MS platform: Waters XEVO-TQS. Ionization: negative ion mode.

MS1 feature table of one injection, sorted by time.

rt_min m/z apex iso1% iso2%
3.88 196.924 1.5e6 - -
3.88 603.992 1.4e6 - -
3.88 92.952 1.4e6 - -
3.88 172.596 1.4e6 - -
3.88 172.660 1.4e6 - -
3.88 498.695 1.3e6 - -
3.88 150.445 1.1e6 - -
3.93 227.142 1.8e6 - -
3.93 632.092 1.8e6 - -
3.93 172.916 1.6e6 - -
3.93 253.454 1.5e6 - -
3.93 158.960 1.2e6 - -
3.93 227.206 1.2e6 - -
3.97 115.168 4.4e6 - -
3.97 61.451 2.4e6 - -
3.97 398.899 2.0e6 - -
3.97 137.064 1.8e6 - -
3.97 118.881 1.7e6 - -
3.97 115.296 1.5e6 - -
3.97 180.407 1.3e6 - -
3.97 269.138 1.3e6 - -
3.97 172.020 1.2e6 - -
3.97 136.936 1.1e6 - -
3.97 88.854 7.8e5 - -
4.02 117.153 2.9e6 - -
4.02 150.509 2.6e6 - -
4.02 284.310 1.7e6 - -
4.02 498.887 1.6e6 - -
4.06 282.774 6.3e6 - -
4.06 181.111 2.0e6 - -
4.06 420.983 7.6e5 - -
4.10 62.155 6.7e6 - -
4.10 125.604 2.2e6 - -
4.10 284.118 2.2e6 - -
4.10 253.133 1.7e6 - -
4.15 141.353 3.4e6 - -
4.15 114.528 3.2e6 - -
4.15 136.040 2.4e6 - -
4.15 146.795 2.0e6 - -
4.15 255.886 1.5e6 - -
4.19 61.835 7.3e6 - -
4.19 283.862 2.2e6 - -
4.19 136.104 1.8e6 - -
4.24 141.161 7.4e6 - -
4.24 216.386 5.0e6 - -
4.24 203.198 2.3e6 - -
4.24 398.579 9.7e5 - -
4.28 450.430 1.0e7 - -
4.28 140.713 7.9e6 - -
4.28 451.134 4.7e6 - -
4.28 158.832 4.5e6 - -
4.28 140.521 4.2e6 - -
4.28 159.088 3.6e6 - -
4.28 158.768 3.5e6 - -
4.28 159.024 3.3e6 - -
4.28 158.896 2.7e6 - -
4.28 158.575 2.6e6 - -
4.28 119.201 1.6e6 - -
4.28 180.791 1.4e6 - -
4.28 232.775 1.3e6 - -
4.28 253.261 1.1e6 - -
4.32 450.878 1.2e7 - -
4.32 450.558 1.2e7 - -
4.32 450.494 1.2e7 - -
4.32 450.302 1.1e7 - -
4.32 450.750 1.1e7 - -
4.32 450.622 1.1e7 - -
4.32 140.841 1.1e7 - -
4.32 450.686 1.0e7 - -
4.32 140.777 1.0e7 - -
4.32 450.366 1.0e7 - -
4.32 450.942 9.4e6 - -
4.32 140.969 9.2e6 - -
4.32 141.289 5.3e6 - -
4.32 140.649 5.0e6 - -
4.32 451.262 3.8e6 - -
4.32 181.047 2.5e6 - -
4.32 159.216 2.1e6 - -
4.32 201.726 2.0e6 - -
4.32 299.098 1.9e6 - -
4.32 179.639 1.8e6 - -
4.32 252.813 1.7e6 - -
4.32 158.511 1.6e6 - -
4.37 217.283 1.2e7 - -
4.37 201.214 8.5e6 - -
4.37 217.347 5.4e6 - -
4.37 217.411 3.9e6 - -
4.37 123.747 3.0e6 - -
4.37 180.983 2.9e6 - -
4.37 203.006 2.7e6 - -
4.37 179.511 2.5e6 - -
4.37 202.686 2.1e6 - -
4.37 180.343 2.0e6 - -
4.37 116.448 1.9e6 - -
4.37 123.427 1.9e6 - -
4.37 88.726 1.8e6 - -
4.37 299.290 1.7e6 - -
4.37 298.650 1.6e6 - -
4.37 89.110 1.6e6 - -
4.37 217.987 1.6e6 - -
4.37 217.475 1.5e6 - -
4.37 299.034 1.4e6 - -
4.37 202.622 1.4e6 - -
4.37 89.046 1.2e6 - -
4.37 181.175 1.1e6 - -
4.41 216.514 9.5e6 - -
4.41 201.086 8.2e6 - -
4.41 201.022 7.9e6 - -
4.41 200.701 7.6e6 - -
4.41 200.637 6.1e6 - -
4.41 200.509 4.4e6 - -
4.41 202.174 2.0e6 - -
4.41 252.877 2.0e6 - -
4.41 117.281 1.8e6 - -
4.41 283.798 1.7e6 - -
4.41 202.878 1.7e6 - -
4.41 498.695 1.6e6 - -
4.41 146.667 1.6e6 - -
4.41 60.107 1.5e6 - -
4.41 202.814 1.4e6 - -
4.45 216.578 1.2e7 - -
4.45 200.894 9.2e6 - -
4.45 200.958 7.5e6 - -
4.45 200.765 6.5e6 - -
4.45 61.579 5.1e6 - -
4.45 201.982 2.5e6 - -
4.45 179.767 1.9e6 - -
4.45 179.895 1.9e6 - -
4.45 125.668 1.3e6 - -
4.45 478.979 1.3e6 - -
4.45 136.808 1.1e6 - -
4.50 201.278 8.8e6 - -
4.50 201.150 8.4e6 - -
4.50 200.573 5.9e6 - -
4.50 114.592 3.3e6 - -
4.50 201.854 2.8e6 - -
4.50 202.302 2.3e6 - -
4.50 146.987 2.2e6 - -
4.50 233.160 1.9e6 - -
4.50 174.773 1.8e6 - -
4.50 233.031 1.7e6 - -
4.50 217.667 1.5e6 - -
4.50 399.219 1.3e6 - -
4.50 232.967 1.2e6 - -
4.50 284.054 1.2e6 - -
4.50 136.744 1.1e6 - -
4.50 175.093 1.0e6 - -
4.50 95.000 7.7e5 - -
4.54 216.642 1.2e7 - -
4.54 216.450 5.9e6 - -
4.54 201.342 4.2e6 - -
4.54 114.656 2.9e6 - -
4.54 201.406 2.3e6 - -
4.54 202.110 2.1e6 - -
4.54 114.400 2.1e6 - -
4.54 126.116 1.8e6 - -
4.54 126.052 1.8e6 - -
4.54 174.901 1.8e6 - -
4.54 232.647 1.8e6 - -
4.54 233.224 1.7e6 - -
4.54 201.470 1.6e6 - -
4.54 203.262 1.6e6 - -
4.54 202.238 1.5e6 - -
4.54 256.014 1.5e6 - -
4.54 232.903 1.4e6 - -
4.54 219.011 1.4e6 - -
4.54 137.192 1.4e6 - -
4.54 134.823 1.2e6 - -
4.54 398.835 9.8e5 - -
4.59 200.829 7.3e6 - -
4.59 62.027 5.8e6 - -
4.59 123.619 3.0e6 - -
4.59 123.875 3.0e6 - -
4.59 117.217 2.4e6 - -
4.59 201.918 2.3e6 - -
4.59 217.731 1.6e6 - -
4.59 218.179 1.4e6 - -
4.59 398.963 1.4e6 - -
4.59 217.923 1.4e6 - -
4.59 178.422 1.3e6 - -
4.59 477.699 1.3e6 - -
4.59 146.603 1.3e6 - -
4.59 172.980 1.2e6 - -
4.59 174.709 1.2e6 - -
4.59 202.558 1.0e6 - -
4.59 231.815 9.5e5 - -
4.59 135.975 8.9e5 - -
4.63 114.784 4.5e6 - -
4.63 62.283 4.2e6 - -
4.63 116.640 2.8e6 - -
4.63 125.988 2.8e6 - -
4.63 125.732 2.8e6 - -
4.63 124.131 2.6e6 - -
4.63 202.046 2.3e6 - -
4.63 125.860 2.0e6 - -
4.63 283.990 1.9e6 - -
4.63 123.555 1.8e6 - -
4.63 255.630 1.8e6 - -
4.63 173.044 1.7e6 - -
4.63 123.811 1.7e6 - -
